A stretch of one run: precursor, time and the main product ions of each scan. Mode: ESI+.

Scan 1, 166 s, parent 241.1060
vs (>60%): 239.088 241.104 | m (5-25%): 107.058 153.067 162.970 163.069 163.980 164.923 165.054 168.106 173.050 174.075 180.980 196.975 200.998 207.097 210.181 219.053 220.050 224.134 226.105 239.125

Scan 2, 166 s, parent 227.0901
vs (>60%): 227.087 | m (5-25%): 133.102 144.085 147.053 148.054 161.982 163.076 165.054 165.159 169.142 180.058 184.986 185.062 192.092 194.999 202.865 207.139 207.172

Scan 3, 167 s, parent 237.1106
vs (>60%): 237.114 | s (25-60%): 79.879 123.038 133.084 143.086 144.085 153.973 159.022 160.128 166.990 168.977 176.045 179.042 193.086 204.940 207.108 209.080 213.920 215.101 219.101 227.118 234.984

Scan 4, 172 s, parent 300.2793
vs (>60%): 300.275 | m (5-25%): 109.065 111.040 140.144 141.012 159.075 166.998 182.117 187.068 189.012 197.126 199.022 219.095 220.101 221.081 223.088 263.730 268.084 271.171 275.974 280.099 292.267

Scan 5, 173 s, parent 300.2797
vs (>60%): 181.034 219.100 221.083 235.167 | s (25-60%): 103.924 128.987 131.021 147.082 159.115 171.040 198.071 199.030 205.019 207.096 217.113 227.091 239.084 247.118 263.743 275.199 277.059 277.122

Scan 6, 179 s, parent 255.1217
vs (>60%): 255.119 | m (5-25%): 101.949 105.073 109.100 117.072 120.086 121.101 129.042 137.067 137.097 139.071 141.142 170.086 172.121 187.082 189.157 225.085 226.093 229.131 234.118 242.101 253.098

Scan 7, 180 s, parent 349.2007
vs (>60%): 347.181 | m (5-25%): 127.069 151.003 154.133 185.095 185.125 201.091 209.118 211.108 219.124 221.111 233.114 243.098 257.069 261.155 269.062 271.226 274.039 283.110 330.123 331.176 347.138

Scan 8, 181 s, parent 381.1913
vs (>60%): 381.188 | s (25-60%): 379.170 | m (5-25%): 98.058 125.062 147.075 162.072 193.082 195.100 207.059 238.091 249.107 251.118 263.123 271.169 289.140 293.138 295.112 303.071 303.146 319.168 347.176 365.191

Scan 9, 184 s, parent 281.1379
vs (>60%): 281.134 | m (5-25%): 125.093 137.132 223.093 239.041 275.911 279.157 279.190 | w (<5%): 125.013 138.015 165.072 171.123 201.026 203.086 219.134 220.009 222.048 240.968 261.244 263.123 270.296 271.082

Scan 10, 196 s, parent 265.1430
vs (>60%): 265.140 | m (5-25%): 170.118 205.155 246.185 263.124 263.161 263.195 | w (<5%): 107.088 111.080 116.056 125.058 130.061 134.029 147.112 149.121 177.082 191.119 211.045 219.036 235.109 245.153 246.101

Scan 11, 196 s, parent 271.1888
vs (>60%): 271.187 | m (5-25%): 105.072 118.955 145.105 151.082 165.092 168.013 172.075 187.038 237.158 241.067 269.129 | w (<5%): 129.067 146.104 177.084 179.092 181.018 191.106 213.164 215.878 226.013 239.099

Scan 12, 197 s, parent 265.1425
vs (>60%): 131.081 263.124 263.207 | s (25-60%): 107.087 109.067 114.038 117.093 133.004 134.950 145.097 147.858 163.071 167.098 170.114 177.021 187.123 191.106 195.049 203.972 247.126 249.148 263.157

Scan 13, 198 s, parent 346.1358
vs (>60%): 128.070 130.085 346.134 | s (25-60%): 207.096 | m (5-25%): 129.070 135.080 140.118 153.053 162.964 173.087 182.099 185.087 229.135 240.226 245.117 261.015 261.153 262.153 301.140 303.154 307.102 344.182

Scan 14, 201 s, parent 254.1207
vs (>60%): 254.118 | m (5-25%): 97.034 119.083 123.046 125.055 135.080 139.071 163.137 174.133 177.087 178.943 182.075 189.160 195.105 195.943 199.064 225.088 229.078 235.015 235.140 235.189 252.124

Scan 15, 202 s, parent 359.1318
vs (>60%): 141.065 | m (5-25%): 123.057 123.113 138.055 141.003 142.067 143.068 144.101 159.047 179.036 212.984 215.054 221.156 227.100 246.154 275.013 279.018 283.127 293.176 329.220 335.290 357.201

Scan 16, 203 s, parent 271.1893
vs (>60%): 271.186 | m (5-25%): 109.104 131.082 159.119 182.042 184.073 187.036 189.089 191.100 225.077 229.096 | w (<5%): 149.129 151.057 163.111 170.109 195.141 207.091 210.146 223.033 227.040 244.267 255.172

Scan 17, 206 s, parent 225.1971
vs (>60%): 225.193 | m (5-25%): 95.080 105.068 107.085 109.103 110.102 140.986 141.962 143.117 143.157 144.047 145.095 147.118 148.013 163.109 168.075 176.079 191.081 195.027 206.070 209.092 223.133

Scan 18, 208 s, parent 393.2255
vs (>60%): 393.220 | s (25-60%): 131.089 174.075 175.077 178.071 207.093 316.109 338.105 374.191 375.308 391.210 391.244 | m (5-25%): 129.067 133.068 163.076 174.044 204.040 226.944 238.998 243.912 307.178 320.164

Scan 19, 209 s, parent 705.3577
vs (>60%): 365.193 | s (25-60%): 207.099 | m (5-25%): 205.083 208.099 261.144 319.151 331.185 366.196 | w (<5%): 135.037 146.071 223.063 229.073 241.073 247.085 262.149 263.127 278.145 320.153 363.147 367.199 379.242 381.167

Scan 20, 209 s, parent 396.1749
vs (>60%): 396.171 | s (25-60%): 178.070 207.099 238.033 393.217 | m (5-25%): 131.078 154.007 161.094 164.102 179.079 189.059 191.070 199.053 215.115 296.080 301.136 308.135 330.167 351.159 357.103 376.330 394.202

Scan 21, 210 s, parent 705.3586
vs (>60%): 365.192 | s (25-60%): 207.097 | m (5-25%): 205.083 261.146 319.151 320.151 331.184 366.196 367.199 | w (<5%): 195.099 206.086 208.105 211.058 255.094 262.145 265.145 301.137 332.192 345.140 347.184 363.147 381.154

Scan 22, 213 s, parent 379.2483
vs (>60%): 379.245 | m (5-25%): 132.060 143.062 158.112 245.045 247.086 277.189 301.094 337.078 360.169 361.192 377.189 377.232 377.281 | w (<5%): 103.059 147.118 165.089 213.167 245.089 251.089 272.076 321.230

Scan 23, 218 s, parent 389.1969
vs (>60%): 191.066 231.097 245.114 343.151 | s (25-60%): 285.144 325.136 | m (5-25%): 151.034 174.076 175.072 187.071 195.063 199.074 205.081 207.095 232.100 247.095 257.112 275.207 286.146 344.152 356.191 387.177

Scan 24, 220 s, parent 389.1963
vs (>60%): 191.067 231.097 245.114 343.150 | s (25-60%): 199.072 205.080 285.142 347.179 | m (5-25%): 150.065 151.036 157.052 201.083 228.109 229.075 257.111 286.146 303.120 325.144 326.135 344.147 355.182 387.230

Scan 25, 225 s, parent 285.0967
vs (>60%): 285.093 | m (5-25%): 107.050 111.113 115.071 123.111 131.048 148.066 173.102 174.078 186.082 188.151 197.134 207.068 218.018 223.203 226.875 235.069 252.206 265.184 266.183 283.061 283.120

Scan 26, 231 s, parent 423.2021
vs (>60%): 423.198 | m (5-25%): 109.064 114.074 133.063 155.113 156.104 181.050 201.094 214.094 223.125 229.099 231.134 237.962 265.137 269.096 323.148 347.185 355.025 367.173 375.218 420.141 421.234

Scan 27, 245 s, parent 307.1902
vs (>60%): 307.186 | m (5-25%): 147.076 147.116 148.090 157.100 164.085 189.100 204.112 205.082 205.108 207.101 217.155 245.115 246.114 259.145 261.157 264.194 276.900 282.954 289.190 291.193 305.172

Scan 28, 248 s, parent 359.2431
vs (>60%): 359.239 | m (5-25%): 357.203 | w (<5%): 135.085 168.086 178.021 190.015 192.144 216.056 217.084 227.055 229.071 230.182 235.057 239.109 240.950 279.087 284.117 290.887 299.690 311.878 323.700 342.241

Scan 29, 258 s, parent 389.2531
vs (>60%): 389.249 | s (25-60%): 303.118 | m (5-25%): 93.074 135.042 152.038 156.027 164.097 173.058 174.041 175.076 189.053 190.092 193.120 229.134 231.100 247.132 261.051 285.111 287.160 304.125 339.197 357.201

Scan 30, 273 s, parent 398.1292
vs (>60%): 367.106 398.125 | s (25-60%): 280.094 323.114 | m (5-25%): 217.080 246.193 278.083 279.088 281.098 296.133 306.077 308.090 326.108 329.164 336.085 338.103 339.117 340.118 341.120 355.143 356.143 368.110

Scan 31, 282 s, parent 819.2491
vs (>60%): 421.113 | s (25-60%): 420.103 422.113 | m (5-25%): 208.005 217.119 354.868 364.915 377.224 385.227 401.227 403.263 420.147 439.136 445.237 493.375 505.169 527.117 586.218 617.693 673.124 744.586 797.159

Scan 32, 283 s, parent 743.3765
vs (>60%): 345.237 | s (25-60%): 346.238 | m (5-25%): 336.091 344.080 344.229 345.082 346.076 346.167 348.213 348.294 363.254 373.197 386.255 420.108 421.113 421.220 487.223 543.255 653.186 674.348 678.002 705.156

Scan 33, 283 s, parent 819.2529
vs (>60%): 421.115 | m (5-25%): 420.108 422.118 423.124 439.127 | w (<5%): 148.078 298.176 336.089 342.920 345.239 346.241 361.093 377.229 383.082 389.073 404.179 419.250 422.175 425.225 584.168 759.449 802.350

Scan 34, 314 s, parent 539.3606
vs (>60%): 539.356 | s (25-60%): 325.161 | m (5-25%): 155.068 155.101 165.126 167.042 221.020 234.155 237.060 247.084 267.115 272.152 283.085 305.093 309.149 326.167 339.127 341.705 413.184 424.167 503.494 529.231

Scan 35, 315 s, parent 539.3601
vs (>60%): 325.161 539.354 | m (5-25%): 128.069 133.036 143.088 154.950 155.066 193.084 205.153 205.197 211.091 245.082 294.093 307.081 325.073 326.165 332.667 348.137 349.311 407.250 501.250 537.329

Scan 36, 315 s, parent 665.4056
vs (>60%): 355.184 | m (5-25%): 159.040 187.070 217.081 227.102 227.136 229.080 267.132 268.138 269.161 297.135 309.198 333.207 337.170 350.164 353.163 356.187 357.188 453.202 552.274 | w (<5%): 229.108 301.186

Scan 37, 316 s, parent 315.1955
vs (>60%): 315.191 | m (5-25%): 128.852 158.108 235.135 241.846 255.094 274.056 291.121 295.096 299.202 313.165 313.211 | w (<5%): 129.067 147.116 154.096 159.115 173.135 247.081 247.124 272.165 281.113 286.147

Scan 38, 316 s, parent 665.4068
vs (>60%): 355.185 | m (5-25%): 173.051 227.101 229.077 268.142 309.143 333.203 337.172 356.186 359.215 | w (<5%): 116.993 145.021 159.043 187.072 203.099 228.112 231.104 269.103 269.141 309.200 338.175 358.096

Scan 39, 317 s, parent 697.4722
vs (>60%): 327.228 | s (25-60%): 333.203 387.250 | m (5-25%): 328.232 334.206 388.252 | w (<5%): 246.158 329.235

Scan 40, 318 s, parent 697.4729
vs (>60%): 327.229 | s (25-60%): 387.250 | m (5-25%): 246.158 328.232 333.202 334.204 388.253 | w (<5%): 207.100 287.160 329.234 389.255

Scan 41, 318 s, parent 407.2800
vs (>60%): 407.276 | m (5-25%): 117.029 177.169 248.133 256.993 257.159 287.158 309.203 315.199 365.144 367.138 | w (<5%): 99.054 167.008 229.196 237.076 287.108 291.186 299.219 305.201 323.167 333.204 379.263

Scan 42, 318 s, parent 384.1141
vs (>60%): 327.229 | s (25-60%): 384.111 | m (5-25%): 166.047 309.203 | w (<5%): 211.063 328.243

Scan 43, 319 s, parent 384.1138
vs (>60%): 327.228 | s (25-60%): 384.110 | m (5-25%): 166.046 | w (<5%): 135.115 309.204 341.150 368.248

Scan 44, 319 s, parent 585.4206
vs (>60%): 275.200 | s (25-60%): 293.208 294.210 585.414 | m (5-25%): 117.068 145.104 157.106 165.130 171.101 185.134 187.144 219.174 235.173 257.190 265.206 277.207 291.193 315.196 355.270 356.258 527.364 583.330

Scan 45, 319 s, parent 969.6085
vs (>60%): 331.157 349.168 | s (25-60%): 309.135 350.171 367.178 | m (5-25%): 223.065 229.074 241.073 247.086 251.096 269.104 279.129 291.125 332.160 337.175 351.176 355.184 503.266 543.293 641.368 659.384 665.401

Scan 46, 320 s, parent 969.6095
vs (>60%): 331.157 349.167 | s (25-60%): 291.125 350.170 367.179 | m (5-25%): 211.061 223.061 229.073 241.072 251.095 269.105 309.135 332.159 337.174 355.186 368.180 503.264 543.300 583.324 641.372 659.381 665.397

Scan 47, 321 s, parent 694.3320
vs (>60%): 327.228 333.203 387.249 | s (25-60%): 207.097 | m (5-25%): 206.124 247.129 287.161 315.193 316.198 328.230 334.206 384.110 385.231 386.108 388.251 | w (<5%): 173.092 208.101 246.158 331.181 336.243 385.111 387.108

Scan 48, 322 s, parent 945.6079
vs (>60%): 331.155 349.166 | s (25-60%): 229.072 291.124 367.180 | m (5-25%): 211.063 241.072 247.083 251.094 269.104 307.153 309.135 325.168 332.158 350.171 355.182 365.161 423.204 503.262 635.386 636.389 641.373

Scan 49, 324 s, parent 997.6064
vs (>60%): 687.379 | s (25-60%): 229.079 337.174 349.167 355.180 377.164 379.180 688.381 | m (5-25%): 217.076 245.111 257.111 269.108 292.133 303.132 315.124 331.162 338.178 356.185 372.173 685.370 686.370 689.391

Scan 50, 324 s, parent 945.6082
vs (>60%): 331.156 349.165 | s (25-60%): 229.071 251.094 269.107 291.124 367.175 | m (5-25%): 211.060 223.065 241.071 247.086 307.158 325.165 332.162 350.172 355.184 365.157 503.267 635.380 636.375 641.368 659.382

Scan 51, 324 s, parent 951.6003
vs (>60%): 331.157 337.173 349.167 | s (25-60%): 333.174 355.185 623.363 641.379 642.381 665.398 666.402 | m (5-25%): 229.079 269.103 291.131 338.180 350.173 351.176 351.201 353.162 356.190 543.297 583.332 624.373

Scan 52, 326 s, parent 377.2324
vs (>60%): 377.228 | s (25-60%): 375.209 | m (5-25%): 137.098 147.118 165.123 180.079 196.118 224.069 231.062 235.130 249.241 252.153 253.143 274.232 275.204 285.108 293.142 333.263 345.198 349.170 357.209 375.289

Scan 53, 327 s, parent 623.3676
vs (>60%): 315.192 | m (5-25%): 131.079 133.107 206.123 207.098 241.086 247.131 249.175 263.117 310.206 316.194 317.203 331.118 331.163 333.204 334.207 349.165 387.254 623.372 | w (<5%): 235.170 281.160 335.212

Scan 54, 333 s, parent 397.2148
vs (>60%): 361.234 | s (25-60%): 362.241 | m (5-25%): 127.107 131.078 139.109 171.032 180.061 233.066 239.183 244.018 257.123 275.128 301.081 313.152 319.223 323.235 325.177 331.186 335.093 355.683 357.148 394.246

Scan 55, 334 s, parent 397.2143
vs (>60%): 361.231 | m (5-25%): 97.099 168.109 243.052 263.158 299.067 301.115 311.127 319.223 324.191 335.168 357.133 362.236 362.301 379.317 | w (<5%): 173.003 180.065 191.018 210.898 263.091 275.209 354.115

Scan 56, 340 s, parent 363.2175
vs (>60%): 361.233 | m (5-25%): 144.065 | w (<5%): 98.059 119.096 142.047 145.067 148.090 161.051 177.018 185.127 189.020 197.112 203.180 254.027 287.114 323.149 324.126 341.139 343.167 345.209 345.242 347.142

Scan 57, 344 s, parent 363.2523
vs (>60%): 361.233 | w (<5%): 98.060 108.998 144.064 153.018 157.057 159.851 162.999 173.052 173.131 185.043 186.998 187.112 203.023 229.061 237.145 287.157 293.209 316.145 337.954 345.312 359.238

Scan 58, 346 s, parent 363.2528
vs (>60%): 361.234 363.247 | m (5-25%): 109.098 128.058 144.065 162.979 165.016 165.971 175.154 193.103 226.178 229.084 231.056 240.113 253.064 291.155 298.682 341.223 345.250 355.803 356.148 | w (<5%): 136.035

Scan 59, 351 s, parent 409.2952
vs (>60%): 409.290 | m (5-25%): 117.074 119.083 126.858 150.098 187.069 190.018 203.089 211.066 213.077 220.934 276.172 287.151 290.212 293.101 297.112 316.196 320.200 333.205 370.239 374.260 407.274

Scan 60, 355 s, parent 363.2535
vs (>60%): 361.233 363.250 | w (<5%): 98.062 103.138 107.082 141.066 144.065 145.075 146.089 189.124 215.059 241.066 245.185 263.171 263.326 275.162 284.288 300.027 319.231 326.186 331.237 343.052

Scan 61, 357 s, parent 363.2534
vs (>60%): 361.233 363.248 | m (5-25%): 70.091 149.094 167.098 189.083 237.069 271.095 360.972 | w (<5%): 105.067 106.071 115.035 203.179 207.097 249.033 259.089 277.208 305.183 320.296 325.098 344.244 360.802

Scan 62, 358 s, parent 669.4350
vs (>60%): 335.220 357.199 | s (25-60%): 336.222 | m (5-25%): 135.071 151.035 191.063 206.128 207.133 223.136 228.106 245.110 253.162 257.126 263.126 268.135 269.108 279.094 339.191 340.193 358.206 361.229 408.206

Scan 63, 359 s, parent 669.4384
vs (>60%): 357.200 | s (25-60%): 206.126 335.219 336.221 358.200 | m (5-25%): 150.062 151.035 158.962 199.028 207.128 217.114 228.110 235.124 247.133 264.134 269.104 272.140 317.212 317.932 351.183 361.231 667.382

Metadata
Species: Cyanobacteria
MS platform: maXis
Preparation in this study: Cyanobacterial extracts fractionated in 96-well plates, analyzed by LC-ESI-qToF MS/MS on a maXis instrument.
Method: LC-ESI-qToF MS/MS, maXis
Title: Cyanobacteria
MassIVE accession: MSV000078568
